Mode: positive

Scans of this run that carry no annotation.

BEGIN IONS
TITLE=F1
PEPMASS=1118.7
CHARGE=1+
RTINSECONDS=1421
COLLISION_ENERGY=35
1103.6 100
1101.1 12
926.9 27
888.1 12
END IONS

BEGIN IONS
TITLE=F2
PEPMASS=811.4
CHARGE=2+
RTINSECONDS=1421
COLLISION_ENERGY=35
1165.6 14
1164.6 15
793.3 10
788.5 17
737.0 100
736.2 39
722.4 10
681.0 15
680.1 58
666.1 11
END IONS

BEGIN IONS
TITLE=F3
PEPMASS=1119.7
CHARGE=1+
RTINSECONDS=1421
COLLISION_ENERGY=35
1091.9 11
1057.5 38
1012.5 100
900.4 63
899.7 42
877.5 25
757.2 29
END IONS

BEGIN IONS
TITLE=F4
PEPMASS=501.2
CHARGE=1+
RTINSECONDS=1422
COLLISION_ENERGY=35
339.0 81
321.2 21
320.5 3
261.2 2
195.1 2
177.1 100
145.1 7
END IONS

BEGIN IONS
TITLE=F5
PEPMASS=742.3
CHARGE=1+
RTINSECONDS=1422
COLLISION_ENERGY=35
723.8 44
717.9 17
712.3 12
693.5 100
674.6 13
643.9 9
626.0 10
530.8 34
501.2 16
499.4 14
END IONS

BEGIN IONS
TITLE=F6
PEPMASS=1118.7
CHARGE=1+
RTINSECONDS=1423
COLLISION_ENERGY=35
1100.8 4
1069.4 32
1064.4 40
886.8 100
639.5 10
END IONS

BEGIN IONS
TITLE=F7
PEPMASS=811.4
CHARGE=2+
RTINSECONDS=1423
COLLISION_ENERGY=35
1165.5 20
1164.4 9
793.5 12
788.3 16
737.5 31
736.8 100
722.8 12
680.9 16
680.2 46
666.2 13
END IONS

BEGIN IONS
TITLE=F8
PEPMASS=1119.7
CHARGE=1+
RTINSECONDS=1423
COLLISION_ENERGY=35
1083.3 64
1061.8 46
877.5 63
735.7 29
488.3 100
END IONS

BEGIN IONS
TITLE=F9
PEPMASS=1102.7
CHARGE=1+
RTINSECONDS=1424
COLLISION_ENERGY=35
1084.6 30
1083.6 22
1044.5 15
1043.5 14
666.2 53
665.2 100
648.4 19
647.3 31
486.3 19
485.3 22
END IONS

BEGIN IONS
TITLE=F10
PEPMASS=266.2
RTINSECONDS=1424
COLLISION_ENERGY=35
251.1 39
249.0 44
239.1 3
237.9 100
225.0 7
203.1 3
202.0 43
167.1 10
166.0 11
138.1 6
END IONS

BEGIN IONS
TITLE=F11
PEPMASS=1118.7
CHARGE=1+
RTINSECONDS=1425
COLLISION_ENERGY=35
1030.0 28
942.4 20
852.4 3
849.7 100
800.3 26
636.4 5
621.3 4
END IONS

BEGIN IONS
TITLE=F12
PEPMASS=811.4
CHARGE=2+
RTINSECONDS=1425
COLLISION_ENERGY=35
1165.5 16
1164.5 23
1065.4 11
788.1 27
737.0 100
736.4 75
722.7 15
681.0 10
680.1 80
666.1 21
END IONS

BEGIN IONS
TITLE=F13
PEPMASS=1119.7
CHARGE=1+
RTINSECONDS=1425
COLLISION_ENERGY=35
1083.3 66
1061.5 93
957.4 77
937.0 100
930.0 15
871.7 74
787.0 15
526.8 31
END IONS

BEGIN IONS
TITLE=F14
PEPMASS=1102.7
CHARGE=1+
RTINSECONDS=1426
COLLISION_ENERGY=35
1084.5 26
1083.5 15
1044.3 17
892.4 11
666.3 52
665.2 100
648.4 18
647.3 28
486.3 14
485.3 26
END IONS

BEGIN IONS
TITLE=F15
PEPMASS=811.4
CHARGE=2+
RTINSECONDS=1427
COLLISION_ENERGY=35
1165.6 10
1164.6 16
793.2 9
788.2 22
737.5 21
736.6 100
722.6 14
681.0 10
680.1 52
666.0 14
END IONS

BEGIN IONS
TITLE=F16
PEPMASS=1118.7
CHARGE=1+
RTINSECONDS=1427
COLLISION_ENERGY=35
1100.4 9
1068.9 65
1044.0 7
1014.6 100
961.8 75
872.4 42
671.2 19
667.1 13
519.0 8
488.4 52
END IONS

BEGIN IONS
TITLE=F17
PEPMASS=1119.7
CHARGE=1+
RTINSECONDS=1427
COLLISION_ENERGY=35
1091.9 9
1069.5 5
1032.1 100
764.3 30
618.5 12
397.4 13
END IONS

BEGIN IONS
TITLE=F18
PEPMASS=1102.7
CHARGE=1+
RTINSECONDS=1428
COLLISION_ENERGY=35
1084.6 46
1083.6 32
1044.5 20
892.4 16
666.2 73
665.2 100
648.3 28
647.2 37
486.2 23
485.3 21
END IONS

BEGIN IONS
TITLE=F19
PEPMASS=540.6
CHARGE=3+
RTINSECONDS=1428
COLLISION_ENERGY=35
736.5 94
522.3 100
497.4 83
496.1 42
493.4 29
484.2 32
441.5 27
392.1 43
351.2 54
207.8 43
END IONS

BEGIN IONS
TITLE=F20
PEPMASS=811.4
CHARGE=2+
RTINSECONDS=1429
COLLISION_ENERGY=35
1165.6 13
1164.5 14
793.2 7
788.2 20
737.5 20
736.6 100
722.7 10
681.0 10
680.1 45
666.1 12
END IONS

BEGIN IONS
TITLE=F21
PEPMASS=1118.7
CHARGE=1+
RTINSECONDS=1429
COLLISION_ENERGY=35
1090.4 99
1071.4 100
1059.7 44
904.5 71
END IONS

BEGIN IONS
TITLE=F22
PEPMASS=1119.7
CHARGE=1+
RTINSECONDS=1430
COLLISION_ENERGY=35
1119.8 6
1101.7 42
1074.2 32
1006.2 19
964.0 6
957.2 11
918.8 68
878.3 20
844.8 100
748.0 65
END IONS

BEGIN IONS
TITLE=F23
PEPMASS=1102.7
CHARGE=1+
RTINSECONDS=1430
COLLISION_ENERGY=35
1084.7 42
1083.6 14
1044.4 22
892.0 17
666.4 85
665.3 100
648.2 30
647.2 26
486.3 29
485.3 22
END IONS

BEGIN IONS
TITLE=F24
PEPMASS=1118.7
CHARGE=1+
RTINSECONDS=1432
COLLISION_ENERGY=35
1100.5 100
1052.1 55
1028.5 44
1019.6 55
996.8 27
875.2 17
690.8 20
610.5 68
586.5 16
503.4 51
END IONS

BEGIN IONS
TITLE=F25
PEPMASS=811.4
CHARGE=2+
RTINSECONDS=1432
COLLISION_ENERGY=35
1165.6 17
1164.7 12
788.6 20
788.0 7
737.6 26
736.7 100
722.8 12
680.9 12
680.2 54
666.3 13
END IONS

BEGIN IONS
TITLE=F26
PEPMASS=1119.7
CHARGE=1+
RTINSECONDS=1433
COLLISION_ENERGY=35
1102.3 79
918.7 40
828.6 99
737.5 100
END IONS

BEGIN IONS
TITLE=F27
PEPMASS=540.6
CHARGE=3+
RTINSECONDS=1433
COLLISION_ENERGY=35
736.4 100
718.0 82
523.2 34
499.1 78
456.4 57
420.9 35
394.3 69
365.4 57
283.3 69
221.2 57
END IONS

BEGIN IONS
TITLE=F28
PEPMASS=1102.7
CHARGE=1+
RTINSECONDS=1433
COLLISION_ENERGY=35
1084.6 30
1083.6 19
1044.4 14
892.5 13
666.3 59
665.3 100
648.3 25
647.3 32
486.3 19
485.3 23
END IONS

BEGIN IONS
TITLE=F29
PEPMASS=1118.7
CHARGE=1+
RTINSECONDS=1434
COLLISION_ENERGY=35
1102.2 91
894.0 67
858.4 24
649.5 100
END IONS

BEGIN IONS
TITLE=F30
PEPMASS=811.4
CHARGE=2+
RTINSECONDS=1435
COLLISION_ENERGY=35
1165.5 15
1164.5 12
793.6 12
788.6 21
737.6 34
736.7 100
723.1 10
681.0 13
680.2 53
666.2 13
END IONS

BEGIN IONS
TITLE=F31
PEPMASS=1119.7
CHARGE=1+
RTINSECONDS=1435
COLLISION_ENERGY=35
1101.3 36
1087.4 19
1069.7 100
920.5 35
888.3 24
834.6 5
833.5 26
736.4 7
647.0 44
560.1 31
END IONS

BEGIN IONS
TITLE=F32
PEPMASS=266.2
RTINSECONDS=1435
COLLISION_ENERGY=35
251.0 50
250.0 9
237.9 100
225.0 4
223.0 4
202.1 71
174.1 5
167.2 10
166.2 10
138.2 6
END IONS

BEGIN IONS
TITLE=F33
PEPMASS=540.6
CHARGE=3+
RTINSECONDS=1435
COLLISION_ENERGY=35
751.6 35
736.3 100
717.9 44
671.8 59
508.5 28
494.9 26
442.4 30
379.2 23
297.0 58
202.4 37
END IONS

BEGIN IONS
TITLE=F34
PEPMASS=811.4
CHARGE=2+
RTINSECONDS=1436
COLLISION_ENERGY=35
1165.6 15
1164.7 15
793.7 9
788.5 18
787.9 9
737.5 24
736.8 100
722.8 11
680.3 63
666.2 14
END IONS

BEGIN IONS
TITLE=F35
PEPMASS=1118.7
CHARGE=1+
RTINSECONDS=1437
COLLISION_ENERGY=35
1082.5 100
938.4 38
904.5 36
828.5 16
785.8 46
694.9 12
525.5 27
END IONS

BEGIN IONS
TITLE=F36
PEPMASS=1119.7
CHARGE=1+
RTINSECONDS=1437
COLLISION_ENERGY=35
1120.0 3
1087.0 25
1074.9 14
972.8 100
962.6 5
776.8 13
530.2 19
418.4 18
END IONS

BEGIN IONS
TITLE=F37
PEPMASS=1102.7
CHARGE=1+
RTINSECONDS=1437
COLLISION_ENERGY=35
1084.6 57
1083.7 14
1044.4 22
666.2 100
665.2 100
648.4 32
647.3 33
608.4 13
486.4 24
485.4 37
END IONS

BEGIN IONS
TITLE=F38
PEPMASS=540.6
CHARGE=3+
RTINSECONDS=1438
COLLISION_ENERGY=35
736.5 100
680.3 16
582.7 8
524.6 7
523.3 17
510.1 7
509.2 7
505.8 9
454.1 6
252.2 8
END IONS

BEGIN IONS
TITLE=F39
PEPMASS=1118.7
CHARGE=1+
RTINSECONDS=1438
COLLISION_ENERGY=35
1118.3 44
1096.2 39
956.8 100
END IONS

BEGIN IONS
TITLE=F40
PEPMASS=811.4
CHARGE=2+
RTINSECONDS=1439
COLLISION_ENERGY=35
1165.5 15
1164.5 10
1066.5 11
788.3 16
737.5 33
736.7 100
722.8 13
680.5 55
679.8 15
666.2 12
END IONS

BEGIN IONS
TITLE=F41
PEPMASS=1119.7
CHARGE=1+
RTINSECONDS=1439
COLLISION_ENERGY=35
1101.5 21
1092.8 26
1073.2 24
998.2 36
880.5 100
777.3 78
772.9 34
556.7 58
END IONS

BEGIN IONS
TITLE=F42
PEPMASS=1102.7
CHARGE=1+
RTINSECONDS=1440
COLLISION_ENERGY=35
1084.6 33
1083.7 18
1044.4 19
892.5 10
666.3 66
665.3 100
648.3 20
647.2 32
486.3 19
485.3 22
END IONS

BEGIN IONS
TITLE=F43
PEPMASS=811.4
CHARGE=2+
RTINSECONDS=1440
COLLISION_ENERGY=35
1165.5 10
1164.5 13
793.2 7
788.2 15
737.5 19
736.6 100
722.7 11
681.0 9
680.1 48
666.2 10
END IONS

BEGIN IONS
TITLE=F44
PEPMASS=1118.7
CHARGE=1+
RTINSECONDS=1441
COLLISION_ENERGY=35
1089.5 50
1088.2 100
1054.2 5
925.3 33
894.4 40
667.3 8
499.3 11
END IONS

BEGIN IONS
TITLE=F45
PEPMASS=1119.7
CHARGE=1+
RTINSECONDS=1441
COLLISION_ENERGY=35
1101.1 76
1083.4 32
1030.4 100
1018.5 50
845.6 43
810.9 100
798.9 18
END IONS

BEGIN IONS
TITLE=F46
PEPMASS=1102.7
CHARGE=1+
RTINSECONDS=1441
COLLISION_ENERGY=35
1084.6 30
1084.0 13
1044.4 20
892.3 16
666.3 100
665.2 75
648.2 24
647.3 24
486.3 17
485.2 13
END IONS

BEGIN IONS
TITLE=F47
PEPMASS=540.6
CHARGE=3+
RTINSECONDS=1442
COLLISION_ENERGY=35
736.4 100
526.2 28
523.5 26
504.1 15
491.5 50
471.7 15
464.2 28
365.3 11
308.0 16
243.0 11
END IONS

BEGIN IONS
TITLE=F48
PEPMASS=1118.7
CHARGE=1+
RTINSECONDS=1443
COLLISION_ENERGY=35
1101.6 31
1020.5 47
1006.0 16
1004.8 33
840.5 12
805.5 100
750.3 36
746.3 70
667.0 35
661.3 22
END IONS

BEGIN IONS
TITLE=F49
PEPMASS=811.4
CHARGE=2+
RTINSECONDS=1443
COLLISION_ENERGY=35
1165.5 15
1164.5 10
793.8 7
788.2 18
737.6 25
736.7 100
722.7 13
680.9 13
680.1 46
666.2 10
END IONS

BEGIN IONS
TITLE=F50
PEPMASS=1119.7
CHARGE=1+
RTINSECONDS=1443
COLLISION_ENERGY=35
1100.7 75
1025.5 80
987.5 100
733.7 63
563.1 84
END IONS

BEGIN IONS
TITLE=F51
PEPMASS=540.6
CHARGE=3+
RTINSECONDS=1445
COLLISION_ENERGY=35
937.9 37
736.3 54
585.4 50
522.2 100
513.1 45
511.3 51
496.4 44
456.3 53
381.1 49
365.1 32
END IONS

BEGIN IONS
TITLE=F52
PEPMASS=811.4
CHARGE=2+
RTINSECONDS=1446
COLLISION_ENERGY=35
1165.6 19
1164.5 20
788.1 29
737.1 100
736.4 89
722.7 21
681.1 13
680.4 48
679.8 34
666.1 17
END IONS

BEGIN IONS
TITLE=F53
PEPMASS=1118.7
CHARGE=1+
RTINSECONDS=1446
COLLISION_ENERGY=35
1096.2 100
1075.7 21
843.7 39
792.0 23
648.3 12
579.2 29
END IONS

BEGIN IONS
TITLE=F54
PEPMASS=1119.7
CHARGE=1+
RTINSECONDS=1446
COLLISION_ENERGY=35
1103.0 40
1075.7 47
1065.2 50
1020.8 19
995.9 100
990.3 15
975.7 32
962.8 67
910.8 37
806.5 39
END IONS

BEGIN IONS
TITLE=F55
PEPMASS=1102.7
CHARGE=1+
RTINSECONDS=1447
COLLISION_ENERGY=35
1084.6 36
1083.5 17
1044.4 13
1043.5 14
666.3 60
665.2 100
648.3 18
647.2 30
486.3 17
485.3 26
END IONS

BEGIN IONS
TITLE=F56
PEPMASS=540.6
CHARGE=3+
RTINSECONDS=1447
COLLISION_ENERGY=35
919.9 30
736.3 100
682.5 17
505.3 15
492.6 41
472.0 33
467.2 19
411.5 31
395.1 19
299.3 19
END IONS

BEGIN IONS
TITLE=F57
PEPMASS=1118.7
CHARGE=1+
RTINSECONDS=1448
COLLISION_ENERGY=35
1101.7 33
1097.7 25
1082.6 19
986.7 100
971.3 12
412.4 9
END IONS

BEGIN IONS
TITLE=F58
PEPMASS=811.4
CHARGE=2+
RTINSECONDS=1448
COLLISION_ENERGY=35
1165.5 16
1164.5 12
793.5 11
788.2 15
737.4 29
736.7 100
723.1 10
680.5 42
679.8 20
666.5 10
END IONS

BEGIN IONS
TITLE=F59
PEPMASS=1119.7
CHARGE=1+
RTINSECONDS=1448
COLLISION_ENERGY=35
1002.3 51
925.5 26
895.2 63
879.3 43
818.1 100
708.3 37
661.2 23
640.3 39
514.4 19
401.0 23
END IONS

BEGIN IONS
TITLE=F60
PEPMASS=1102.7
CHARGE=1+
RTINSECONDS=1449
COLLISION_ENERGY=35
1084.7 38
1044.5 24
892.3 17
666.3 100
665.2 95
648.3 35
647.2 34
607.3 12
486.2 22
485.3 24
END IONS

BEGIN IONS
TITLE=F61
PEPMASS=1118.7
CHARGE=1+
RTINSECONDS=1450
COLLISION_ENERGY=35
1100.3 100
1060.5 11
955.2 2
667.0 12
END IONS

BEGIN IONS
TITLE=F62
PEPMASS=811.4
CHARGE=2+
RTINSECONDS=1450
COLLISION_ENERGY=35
1165.5 12
1164.5 15
1065.5 7
788.2 18
737.5 23
736.6 100
722.7 11
680.8 10
680.1 45
666.2 13
END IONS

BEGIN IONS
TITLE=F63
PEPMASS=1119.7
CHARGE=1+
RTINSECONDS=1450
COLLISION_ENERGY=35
1102.9 100
1067.3 13
1006.0 25
877.2 3
864.3 4
777.3 10
END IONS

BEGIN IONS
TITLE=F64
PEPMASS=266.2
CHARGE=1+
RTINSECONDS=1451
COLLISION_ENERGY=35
251.1 68
250.1 20
249.2 10
248.2 6
239.1 7
238.0 100
223.2 7
202.1 63
167.2 8
166.2 15
END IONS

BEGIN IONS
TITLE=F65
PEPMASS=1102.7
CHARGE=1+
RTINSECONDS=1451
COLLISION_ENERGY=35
1084.6 37
1044.5 19
1043.9 13
892.4 10
666.3 100
665.3 79
648.4 29
647.3 28
486.3 17
485.2 25
END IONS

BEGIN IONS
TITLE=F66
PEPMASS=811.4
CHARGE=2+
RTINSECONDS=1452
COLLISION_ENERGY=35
1165.5 15
1164.6 13
788.5 23
737.5 40
736.7 100
728.0 9
722.8 11
681.0 14
680.2 52
666.2 12
END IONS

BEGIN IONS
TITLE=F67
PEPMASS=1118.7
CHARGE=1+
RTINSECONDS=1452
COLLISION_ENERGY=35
1101.4 15
1089.1 57
1075.3 16
877.2 33
831.9 100
742.4 52
682.5 69
499.5 26
END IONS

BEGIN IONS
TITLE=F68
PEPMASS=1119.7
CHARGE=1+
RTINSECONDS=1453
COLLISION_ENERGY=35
1095.8 60
1046.6 100
1020.9 11
975.8 14
896.6 10
888.2 13
745.0 8
607.7 10
579.4 18
357.1 13
END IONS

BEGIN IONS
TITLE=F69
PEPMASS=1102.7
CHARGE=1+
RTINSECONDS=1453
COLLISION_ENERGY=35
1084.7 42
1084.0 15
1044.6 23
892.4 14
666.3 96
665.3 100
648.4 28
647.3 29
486.3 29
485.3 25
END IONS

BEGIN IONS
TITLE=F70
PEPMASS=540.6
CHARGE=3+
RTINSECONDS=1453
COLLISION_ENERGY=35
736.4 100
614.9 37
532.2 26
530.8 16
523.1 13
522.4 25
518.8 19
513.5 12
496.3 21
451.1 17
END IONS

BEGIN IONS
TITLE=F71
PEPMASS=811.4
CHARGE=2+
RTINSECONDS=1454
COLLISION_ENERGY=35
1165.6 14
1164.5 13
788.5 15
737.5 16
736.6 100
728.0 7
722.6 10
681.0 10
680.1 44
666.1 12
END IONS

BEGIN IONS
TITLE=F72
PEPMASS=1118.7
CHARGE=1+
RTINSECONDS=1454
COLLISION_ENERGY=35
1070.0 33
1053.3 98
1000.4 100
785.3 91
END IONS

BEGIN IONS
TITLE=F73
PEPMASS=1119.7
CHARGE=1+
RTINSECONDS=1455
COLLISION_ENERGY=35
1101.7 27
1059.7 100
963.0 10
962.4 23
895.3 21
763.6 47
746.7 33
691.4 11
588.6 6
546.2 5
END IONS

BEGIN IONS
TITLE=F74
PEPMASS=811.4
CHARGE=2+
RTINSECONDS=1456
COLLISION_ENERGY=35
1165.6 12
1164.5 19
793.2 10
788.2 29
737.0 100
736.3 72
722.6 18
680.5 47
679.8 32
666.1 19
END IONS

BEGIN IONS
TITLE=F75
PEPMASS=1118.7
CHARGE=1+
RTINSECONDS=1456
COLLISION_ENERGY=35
1103.6 89
1101.6 100
1100.6 24
1078.9 43
1066.5 8
862.4 43
794.6 16
786.1 19
441.4 27
END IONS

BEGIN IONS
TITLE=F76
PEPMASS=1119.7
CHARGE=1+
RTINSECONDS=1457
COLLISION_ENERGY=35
1100.3 100
1034.4 23
988.2 33
777.6 28
649.3 10
END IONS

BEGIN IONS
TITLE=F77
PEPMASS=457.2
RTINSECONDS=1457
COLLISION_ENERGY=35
441.0 2
439.1 100
438.5 24
421.0 22
403.0 4
395.0 3
267.0 2
209.1 12
191.2 37
133.3 8
END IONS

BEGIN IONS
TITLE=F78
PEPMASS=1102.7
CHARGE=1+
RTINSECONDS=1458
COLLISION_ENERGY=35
1084.6 38
1083.6 24
1044.5 13
1043.4 11
666.4 53
665.3 100
648.3 21
647.2 32
486.2 22
485.2 21
END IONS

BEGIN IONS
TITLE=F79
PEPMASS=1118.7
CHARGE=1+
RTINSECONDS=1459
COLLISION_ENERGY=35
1101.6 35
1076.0 44
1013.0 7
944.2 14
794.5 4
727.6 100
END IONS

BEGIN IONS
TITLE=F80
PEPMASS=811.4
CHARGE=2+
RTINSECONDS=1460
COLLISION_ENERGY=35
1222.6 8
1165.5 12
1164.5 13
788.6 13
737.4 24
736.7 100
722.8 13
681.0 13
680.1 53
666.2 13
END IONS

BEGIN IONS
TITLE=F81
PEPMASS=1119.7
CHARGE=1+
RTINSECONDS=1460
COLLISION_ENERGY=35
1095.1 100
1091.0 32
1044.2 34
1028.9 31
895.2 15
878.3 22
857.6 43
777.6 46
481.8 15
405.9 21
END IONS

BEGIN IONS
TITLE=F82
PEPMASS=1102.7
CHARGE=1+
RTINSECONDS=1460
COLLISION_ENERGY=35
1084.8 32
1083.8 21
1044.5 17
892.5 13
666.3 73
665.2 100
648.4 25
647.3 29
486.3 14
485.3 20
END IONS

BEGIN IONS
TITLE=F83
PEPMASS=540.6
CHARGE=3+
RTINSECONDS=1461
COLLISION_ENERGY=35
736.5 100
533.5 32
522.3 15
510.9 16
507.3 14
504.2 17
481.3 12
413.5 14
409.8 13
334.9 17
END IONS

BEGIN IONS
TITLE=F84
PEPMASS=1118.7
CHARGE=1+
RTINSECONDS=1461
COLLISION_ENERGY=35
1090.2 69
1082.7 100
712.5 87
END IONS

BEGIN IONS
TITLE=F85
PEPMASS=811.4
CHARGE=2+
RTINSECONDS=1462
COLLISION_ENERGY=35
1165.5 14
1164.5 15
1065.5 9
788.5 17
737.5 22
736.6 100
722.8 13
680.9 9
680.1 53
666.1 12
END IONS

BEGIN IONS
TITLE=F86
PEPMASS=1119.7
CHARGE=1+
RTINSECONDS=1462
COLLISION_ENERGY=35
1101.9 22
1097.0 44
1070.2 39
934.5 49
895.3 33
867.1 100
776.1 76
775.0 79
765.0 63
709.4 13
END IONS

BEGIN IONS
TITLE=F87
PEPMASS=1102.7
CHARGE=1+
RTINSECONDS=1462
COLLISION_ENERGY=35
1084.6 42
1044.3 35
892.3 13
666.4 100
665.3 78
648.4 29
647.3 25
607.2 11
486.3 22
485.3 21
END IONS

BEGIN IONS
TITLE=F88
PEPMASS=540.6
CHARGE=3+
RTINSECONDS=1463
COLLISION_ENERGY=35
736.2 100
602.3 39
526.1 22
512.4 79
494.1 46
472.1 25
461.2 23
427.1 24
393.4 25
327.2 21
END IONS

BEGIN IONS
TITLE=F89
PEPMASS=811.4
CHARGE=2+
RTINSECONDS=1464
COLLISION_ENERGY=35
1165.6 17
1164.5 12
788.7 12
788.0 11
737.0 100
736.4 42
722.8 12
680.6 47
679.8 17
666.2 13
END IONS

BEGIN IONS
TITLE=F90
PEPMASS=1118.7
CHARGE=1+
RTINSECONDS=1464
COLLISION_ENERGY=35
1096.0 100
1057.0 24
1046.1 40
1001.0 92
992.3 20
988.4 14
924.1 62
877.4 59
758.5 18
667.0 17
END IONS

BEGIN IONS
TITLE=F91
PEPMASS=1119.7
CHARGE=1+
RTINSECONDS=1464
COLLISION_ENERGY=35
794.4 93
751.6 61
699.1 93
573.5 100
END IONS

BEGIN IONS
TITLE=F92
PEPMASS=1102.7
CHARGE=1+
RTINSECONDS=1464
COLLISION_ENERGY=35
1084.6 52
1083.6 13
1044.5 31
666.4 93
665.4 100
648.4 31
647.3 32
607.4 13
486.3 24
485.3 23
END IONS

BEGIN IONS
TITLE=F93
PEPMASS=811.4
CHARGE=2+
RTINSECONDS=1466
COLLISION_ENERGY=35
1165.5 15
1164.6 15
793.2 9
788.3 18
737.4 26
736.7 100
723.2 11
722.5 8
680.9 11
680.2 51
END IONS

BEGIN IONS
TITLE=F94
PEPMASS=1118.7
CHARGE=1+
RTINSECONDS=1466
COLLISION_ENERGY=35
1100.8 57
1066.3 85
1065.2 100
960.5 14
959.8 58
751.1 30
703.0 92
696.6 65
666.5 33
END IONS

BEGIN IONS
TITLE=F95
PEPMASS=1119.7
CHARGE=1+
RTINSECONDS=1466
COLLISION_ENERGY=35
1105.6 100
939.5 31
931.8 36
825.7 17
777.4 35
766.3 58
751.7 20
583.4 33
515.2 34
435.3 13
END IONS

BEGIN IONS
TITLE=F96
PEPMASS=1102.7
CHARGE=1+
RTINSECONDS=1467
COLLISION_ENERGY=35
1084.6 44
1083.6 18
1044.4 23
892.4 17
666.3 83
665.3 100
648.3 21
647.3 31
486.3 16
485.3 25
END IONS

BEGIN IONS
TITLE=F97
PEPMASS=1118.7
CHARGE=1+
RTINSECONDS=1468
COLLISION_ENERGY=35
1118.5 92
1076.0 28
910.8 51
760.0 100
END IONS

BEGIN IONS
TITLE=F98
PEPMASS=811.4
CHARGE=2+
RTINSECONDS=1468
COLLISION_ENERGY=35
1221.5 8
1165.6 10
1164.5 14
793.7 9
788.1 19
737.4 16
736.6 100
723.1 10
722.3 8
680.1 50
END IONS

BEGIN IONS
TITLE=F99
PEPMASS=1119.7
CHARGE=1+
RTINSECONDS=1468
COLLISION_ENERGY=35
1057.2 42
1050.8 35
1031.6 12
1018.4 59
857.6 100
781.4 40
758.9 17
702.5 59
591.4 14
END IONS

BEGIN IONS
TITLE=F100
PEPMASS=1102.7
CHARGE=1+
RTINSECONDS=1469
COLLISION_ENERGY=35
1084.5 47
1044.5 31
892.5 11
666.3 100
665.3 93
648.3 36
647.2 28
607.3 12
486.2 19
485.2 29
END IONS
